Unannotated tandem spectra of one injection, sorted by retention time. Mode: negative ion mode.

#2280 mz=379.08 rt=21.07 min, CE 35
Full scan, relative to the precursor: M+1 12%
341.9250 6
341.2095 3
335.2815 3
333.0026 3
326.0383 2
319.3017 6
282.0403 4
262.7241 10
180.9774 3
178.9798 57
163.0723 5
162.0376 4
161.0067 100
143.0627 5

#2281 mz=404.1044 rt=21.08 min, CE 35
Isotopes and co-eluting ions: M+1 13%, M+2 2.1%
385.3319 68
374.0044 64
364.0314 19
358.1463 47
355.2842 21
345.2562 24
329.3588 35
315.8636 100
313.9424 70
308.0610 52
298.1658 35
294.7868 23
235.9381 36
188.1314 27
132.9532 29

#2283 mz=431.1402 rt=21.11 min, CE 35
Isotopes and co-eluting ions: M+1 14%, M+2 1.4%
341.0217 34
323.0813 2
280.8886 6
262.8477 6
178.9457 25
161.0203 100
142.9417 4

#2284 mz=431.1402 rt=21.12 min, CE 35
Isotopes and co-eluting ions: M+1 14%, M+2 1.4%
414.3127 14
402.4185 23
384.2850 7
341.9946 22
340.9673 31
281.2245 2
263.1667 5
179.9445 9
179.0461 31
162.0654 25
160.9552 100
142.8999 3

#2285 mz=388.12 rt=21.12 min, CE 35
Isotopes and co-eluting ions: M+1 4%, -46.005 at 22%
370.1013 6
341.9648 100
299.2354 4
282.2660 3
280.3303 7
263.8470 5
259.9766 4
259.1353 2
252.0235 7
179.0714 11
162.0212 53
161.0675 56
145.9849 2
143.0658 2

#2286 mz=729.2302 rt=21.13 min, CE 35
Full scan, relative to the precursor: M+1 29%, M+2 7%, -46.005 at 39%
711.6279 57
710.9553 100
708.9844 14
691.0723 8
685.3459 42
683.3184 5
617.4450 27
614.4802 92
613.6129 28
579.3141 8
555.3401 6
485.0535 8
445.1394 15
441.2875 18
386.2229 9

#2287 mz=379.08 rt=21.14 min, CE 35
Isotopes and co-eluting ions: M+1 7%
361.0501 3
341.3915 9
340.7419 12
337.8354 3
333.0491 6
283.2690 5
280.7101 10
275.1070 3
260.2332 5
256.9911 2
251.0123 6
180.9312 4
179.9305 14
179.0277 54
162.1928 9
161.0396 100
145.1011 4

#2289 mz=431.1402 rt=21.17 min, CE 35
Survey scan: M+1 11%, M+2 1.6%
341.0068 28
323.1891 3
280.9557 4
179.0268 35
161.0342 100
143.0088 4

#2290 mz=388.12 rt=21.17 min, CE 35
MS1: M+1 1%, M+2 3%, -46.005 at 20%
372.2878 3
370.2998 3
343.9557 2
342.0045 100
341.0389 38
299.8478 3
281.3361 6
262.7120 3
259.2256 3
238.2943 2
179.9959 3
178.8615 4
161.9701 23
160.9667 42
127.9977 3

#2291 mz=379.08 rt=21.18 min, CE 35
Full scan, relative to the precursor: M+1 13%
341.0446 7
332.9475 3
178.9883 32
162.9805 6
161.8338 2
161.0024 100
130.8631 3

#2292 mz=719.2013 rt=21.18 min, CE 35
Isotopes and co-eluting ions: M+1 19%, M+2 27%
628.8959 25
603.4286 100
377.2668 37
295.0368 38

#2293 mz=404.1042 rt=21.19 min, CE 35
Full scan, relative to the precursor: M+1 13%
385.4591 15
368.3076 27
359.2403 17
355.2791 13
329.6959 12
314.0272 100
224.2540 10

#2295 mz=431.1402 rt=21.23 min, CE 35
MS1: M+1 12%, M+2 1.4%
341.0220 27
323.1129 2
281.0538 4
179.0211 29
161.0333 100
142.9598 5

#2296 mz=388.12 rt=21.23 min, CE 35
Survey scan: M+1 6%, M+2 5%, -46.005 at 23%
370.2492 5
358.2191 5
343.9041 2
343.2215 3
342.1631 100
313.9777 3
300.0276 2
282.1168 4
281.0463 7
259.9069 3
241.1946 2
239.7981 3
223.8273 2
202.9581 4
179.8968 2
178.9658 6
170.9983 2
162.0257 46
160.9399 41

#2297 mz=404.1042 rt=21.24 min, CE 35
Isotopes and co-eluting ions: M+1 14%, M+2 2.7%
387.0736 100
386.2743 58
385.3044 90
359.8850 98
355.2614 51
307.2454 33
213.9326 86
166.1412 33

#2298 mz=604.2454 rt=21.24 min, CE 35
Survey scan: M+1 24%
585.8959 3
576.8346 3
568.2833 3
564.2957 17
560.1369 2
557.9031 21
529.5800 2
514.4076 5
496.9144 3
495.6993 2
483.8411 2
472.5165 6
438.0736 3
387.0789 100
341.0306 20
280.0977 3
262.0005 3

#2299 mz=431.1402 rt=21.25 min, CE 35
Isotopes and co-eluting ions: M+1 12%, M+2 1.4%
415.4246 8
414.4263 44
402.3632 40
389.3602 6
388.7554 7
384.1884 24
373.1070 20
343.0097 16
341.7693 6
340.9938 10
317.1129 5
313.0798 5
311.3646 5
282.0567 5
256.1505 12
181.0497 5
179.8137 9
179.0756 16
163.0106 17
162.0595 39
161.0071 100
145.1814 4

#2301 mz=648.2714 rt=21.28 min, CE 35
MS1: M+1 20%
629.6230 15
627.9169 8
613.3380 15
601.6885 18
555.1121 11
529.0886 22
438.4141 12
431.1054 100
341.2611 23
280.9402 15

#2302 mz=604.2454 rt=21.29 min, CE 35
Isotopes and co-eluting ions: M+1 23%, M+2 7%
585.9975 3
574.5644 3
560.1494 4
559.0231 3
558.1265 8
544.0203 5
529.6515 5
497.9548 2
487.0180 3
480.2979 4
476.1502 4
440.1324 11
415.0362 18
387.0957 100
384.3869 4
355.2236 4
340.9821 44
321.9553 2
187.9417 6

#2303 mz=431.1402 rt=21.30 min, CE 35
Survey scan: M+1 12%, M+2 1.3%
415.0147 13
414.2697 60
403.3533 17
402.3282 98
388.3336 25
385.3130 31
384.2207 26
373.1762 17
354.4302 11
344.9579 17
342.9727 42
341.8185 20
312.9816 20
287.0806 10
283.0781 17
252.9821 13
217.0166 10
180.2223 17
179.2175 14
163.0154 27
162.0565 59
161.0004 100

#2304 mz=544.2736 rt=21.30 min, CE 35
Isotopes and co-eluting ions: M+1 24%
527.3963 100
526.3017 19
509.1428 4
502.5139 12
501.1138 3
498.7754 3
497.9040 3
416.3425 8
415.3657 69
398.3112 6
397.2372 44
370.4122 30
364.9185 3
284.1709 16
241.1953 38
179.7837 2

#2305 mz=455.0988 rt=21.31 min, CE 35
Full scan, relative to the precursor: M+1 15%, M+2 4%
437.2651 3
411.9768 2
411.0689 4
408.9645 6
395.1907 47
371.1648 7
365.0687 82
335.1108 10
317.3897 2
292.8687 21
275.1849 12
245.0532 8
203.0767 3
172.9124 100
158.0277 5

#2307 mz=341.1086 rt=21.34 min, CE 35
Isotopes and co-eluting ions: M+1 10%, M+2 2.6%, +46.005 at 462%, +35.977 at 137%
331.1757 7
323.0222 65
314.1728 5
308.8895 5
297.0078 13
281.1874 6
255.1858 9
254.0090 4
238.9637 12
229.7824 7
227.9810 4
221.0417 6
212.9970 6
212.2298 7
205.0026 11
182.9988 7
178.9535 15
160.8847 100
151.9224 6
149.1945 6
143.0620 7
100.9859 22

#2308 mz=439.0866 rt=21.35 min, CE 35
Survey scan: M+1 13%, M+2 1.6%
422.3780 9
421.2012 46
403.2348 40
402.0758 26
395.1902 42
392.9806 100
378.8541 78
378.1806 40
348.8528 42
348.1797 38
277.0983 45
264.0919 43
263.0515 18
178.9286 15
160.9879 48
132.8554 9

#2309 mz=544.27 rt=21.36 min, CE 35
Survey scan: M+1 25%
528.3648 2
527.4357 100
526.4360 23
508.4932 4
502.3716 23
415.3022 87
398.4039 5
397.3174 13
370.3123 21
353.3378 8
284.2504 11
265.2181 11
241.1832 27
224.0161 3
179.8814 3

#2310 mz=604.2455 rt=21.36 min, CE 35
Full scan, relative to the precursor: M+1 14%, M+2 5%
585.9350 22
581.3097 9
573.7221 7
562.3151 4
560.3160 8
557.7946 23
529.6030 2
522.3150 5
514.0787 3
509.6707 12
497.8868 9
487.9745 5
484.1929 5
479.9932 7
438.2132 6
425.7974 8
387.1522 100
341.0129 31
221.2246 9

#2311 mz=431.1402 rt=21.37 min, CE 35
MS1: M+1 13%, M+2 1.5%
416.2750 9
414.3611 6
402.2214 18
395.1441 12
389.2640 34
388.2989 40
384.1767 13
373.0185 17
358.4426 5
343.0505 28
341.3946 23
325.1172 4
313.0842 4
281.8186 5
264.2200 4
248.1226 5
232.2741 6
215.1507 5
181.0851 7
179.0201 19
163.1361 39
160.9464 100

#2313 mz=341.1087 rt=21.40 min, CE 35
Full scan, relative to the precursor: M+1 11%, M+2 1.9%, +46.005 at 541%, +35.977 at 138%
322.9544 51
321.0413 3
320.3865 22
305.0556 7
296.1565 12
281.2483 14
269.1353 13
256.9270 7
240.9630 10
221.1667 8
213.0784 18
178.8729 67
161.0739 100
114.8958 14
100.9773 6

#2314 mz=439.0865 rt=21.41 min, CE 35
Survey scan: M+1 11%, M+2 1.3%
421.1004 35
403.2910 20
393.2283 33
379.1743 100
374.2489 17
362.3733 9
349.1553 62
348.3762 57
327.3146 13
324.3508 7
309.0209 10
281.2029 22
277.1772 22
270.1568 24
263.1526 9
259.3029 15
240.2072 19
224.2568 4
198.1615 5
179.0578 7
160.8412 25

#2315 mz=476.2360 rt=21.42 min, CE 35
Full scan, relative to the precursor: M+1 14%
432.2365 100
388.2218 26
375.2787 4
331.2462 5

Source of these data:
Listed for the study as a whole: food metagenome, blank sample
Instrument: LTQ-FT (Thermo Fisher Scientific)
Sample: organism: food metagenome; food: Yogurt
Project: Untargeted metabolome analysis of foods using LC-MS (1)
